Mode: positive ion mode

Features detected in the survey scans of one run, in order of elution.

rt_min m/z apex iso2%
12.15 572.451 7.0e1 -
12.15 410.351 6.0e1 -
12.15 586.461 3.1e1 -
12.16 141.964 6.5e1 -
12.17 423.340 3.9e1 -
12.17 143.965 3.7e1 -
12.18 396.336 5.9e1 -
12.19 115.968 4.4e1 -
12.19 153.956 3.3e1 -
12.19 424.355 3.2e1 -
12.20 158.964 9.2e1 -
12.20 366.324 4.5e1 -
12.20 140.999 3.6e1 -
12.21 149.957 6.2e1 -
12.21 423.336 4.3e1 -
12.21 529.429 3.9e1 -
12.22 529.421 4.4e1 -
12.23 396.341 6.5e1 -
12.23 616.475 4.8e1 -
12.24 158.007 7.7e1 -
12.24 498.408 6.2e1 -
12.24 130.012 5.1e1 -
12.25 454.383 7.3e1 -
12.25 182.964 4.9e1 -
12.25 223.991 3.6e1 -
12.25 573.460 3.2e1 -
12.26 149.959 5.8e1 -
12.26 467.369 3.6e1 -
12.26 128.952 3.2e1 -
12.27 572.445 8.0e1 -
12.27 380.334 5.3e1 -
12.27 366.326 4.7e1 -
12.27 542.443 4.6e1 -
12.28 335.284 7.5e1 -
12.30 440.364 1.2e2 12
12.30 401.299 4.0e1 -
12.32 454.384 7.4e1 -
12.32 556.446 3.4e1 -
12.33 379.312 6.6e1 -
12.35 186.963 3.8e1 -
12.35 154.995 3.8e1 -
12.35 468.395 3.5e1 -
12.35 141.962 5.3e1 -
12.39 143.966 3.5e1 -
12.40 379.316 3.3e1 -
12.41 151.957 3.8e1 -
12.42 410.356 5.4e1 -
12.43 279.167 4.2e1 -
12.45 158.966 9.1e1 -
12.45 111.522 5.2e1 -
12.46 454.378 3.9e1 -
12.46 335.280 3.9e1 -
12.46 223.996 3.1e1 -
12.47 223.992 3.8e1 -
12.48 512.423 3.3e1 -
12.52 366.331 3.4e1 -
12.53 380.344 3.1e1 -
12.54 165.988 3.9e1 -
12.54 556.444 3.6e1 -
12.56 335.288 4.5e1 -
12.56 112.520 4.1e1 -
12.57 149.959 6.5e1 -
12.58 335.283 4.1e1 -
12.61 158.967 8.9e1 -
12.61 572.450 3.7e1 -
12.63 512.429 5.6e1 -
12.63 379.314 3.1e1 -
12.63 396.351 5.0e1 -
12.64 528.424 5.3e1 -
12.64 165.989 3.2e1 -
12.66 335.288 4.3e1 -
12.68 141.988 3.6e1 -
12.69 182.966 5.7e1 -
12.69 600.482 4.1e1 -
12.70 454.387 3.9e1 -
12.70 498.406 3.6e1 -
12.70 424.363 3.4e1 -
12.72 279.167 5.9e1 -
12.73 184.990 7.6e1 -
12.73 454.380 3.7e1 -
12.74 528.414 5.2e1 -
12.74 424.370 3.5e1 -
12.74 572.443 3.3e1 -
12.75 205.091 4.9e1 -
12.75 556.447 4.4e1 -
12.77 223.993 4.7e1 -
12.78 151.955 4.2e1 -
12.78 153.955 3.6e1 -
12.79 101.073 4.3e1 -
12.82 468.398 4.8e1 -
12.82 154.973 4.5e1 -
12.82 113.019 3.2e1 -
12.84 424.362 3.8e1 -
12.84 528.417 4.3e1 -
12.84 572.454 4.2e1 -
12.84 156.995 3.2e1 -
12.86 141.962 5.0e1 -
12.86 140.998 4.2e1 -
12.87 366.329 3.9e1 -
12.88 410.358 4.6e1 -
12.89 143.964 5.1e1 -
12.89 141.989 4.2e1 -
12.90 512.416 4.9e1 -
12.90 424.369 4.1e1 -
12.91 394.353 3.8e1 -
12.94 102.510 5.9e1 -
12.95 454.383 3.8e1 -
12.95 154.969 3.3e1 -
12.98 366.336 3.3e1 -
12.99 572.445 3.6e1 -
12.99 156.993 3.1e1 -
13.00 484.397 6.7e1 -
13.01 149.957 6.7e1 -
13.01 396.354 5.2e1 -
13.01 424.376 5.1e1 -
13.01 335.287 3.8e1 -
13.02 154.981 5.8e1 -
13.02 141.960 5.2e1 -
13.03 528.425 4.5e1 -
13.04 440.367 4.7e1 -
13.04 130.012 3.4e1 -
13.05 410.366 5.0e1 -
13.06 186.976 6.4e1 -
13.06 484.389 6.2e1 -
13.06 468.394 4.9e1 -
13.07 112.520 3.7e1 -
13.08 158.966 5.9e1 -
13.08 141.989 4.2e1 -
13.10 424.369 3.7e1 -
13.11 149.956 6.2e1 -
13.13 145.959 3.2e1 -
13.17 512.417 5.1e1 -
13.17 396.352 5.4e1 -
13.17 572.453 3.2e1 -
13.18 498.407 3.4e1 -
13.19 658.520 3.3e1 -
13.20 165.990 4.9e1 -
13.20 410.365 4.8e1 -
13.20 140.998 4.7e1 -
13.22 614.492 3.9e1 -
13.23 440.370 4.7e1 -
13.23 468.381 3.8e1 -
13.23 658.533 3.3e1 -
13.23 154.981 7.0e1 -
13.23 422.381 3.5e1 -
13.24 115.969 4.5e1 -
13.26 223.992 6.3e1 -
13.27 153.959 4.4e1 -
13.27 572.447 3.5e1 -
13.27 512.411 3.5e1 -
13.28 141.000 4.9e1 -
13.28 526.434 3.5e1 -
13.29 570.464 4.8e1 -
13.29 165.993 3.6e1 -
13.30 158.006 5.0e1 -
13.30 149.027 3.8e1 -
13.31 380.328 3.2e1 -
13.33 572.457 3.4e1 -
13.33 423.362 3.2e1 -
13.33 102.130 3.2e1 -
13.34 182.969 1.0e2 -
13.36 424.374 4.7e1 -
13.37 556.444 3.2e1 -
13.39 141.963 7.1e1 -
13.40 182.966 8.8e1 -
13.40 223.994 6.7e1 -
13.40 526.431 4.1e1 -
13.40 115.966 3.5e1 -
13.42 379.316 3.5e1 -
13.43 158.969 5.6e1 -
13.44 425.225 3.3e1 -
13.45 143.965 5.9e1 -
13.45 528.422 5.3e1 -
13.46 422.375 3.9e1 -
13.46 408.367 3.5e1 -
13.48 410.375 6.5e1 -
13.48 422.383 3.9e1 -
13.50 448.393 3.3e1 -
13.51 434.388 3.1e1 -
13.52 329.166 3.6e1 -
13.53 149.028 3.3e1 -
13.54 424.390 6.1e1 -
13.54 422.388 3.5e1 -
13.55 440.366 5.8e1 -
13.56 746.573 5.6e1 -
13.56 113.968 5.6e1 -
13.56 396.346 5.1e1 -
13.56 436.402 3.7e1 -
13.56 498.413 3.4e1 -
13.56 658.524 5.7e1 -
13.56 526.444 5.0e1 -
13.57 410.375 6.6e1 -
13.57 153.957 5.0e1 -
13.57 556.445 3.1e1 -
13.58 425.225 3.5e1 -
13.60 528.424 6.2e1 -
13.60 834.633 5.8e1 -
13.60 396.354 4.5e1 -
13.60 149.025 3.2e1 -
13.61 141.963 6.5e1 -
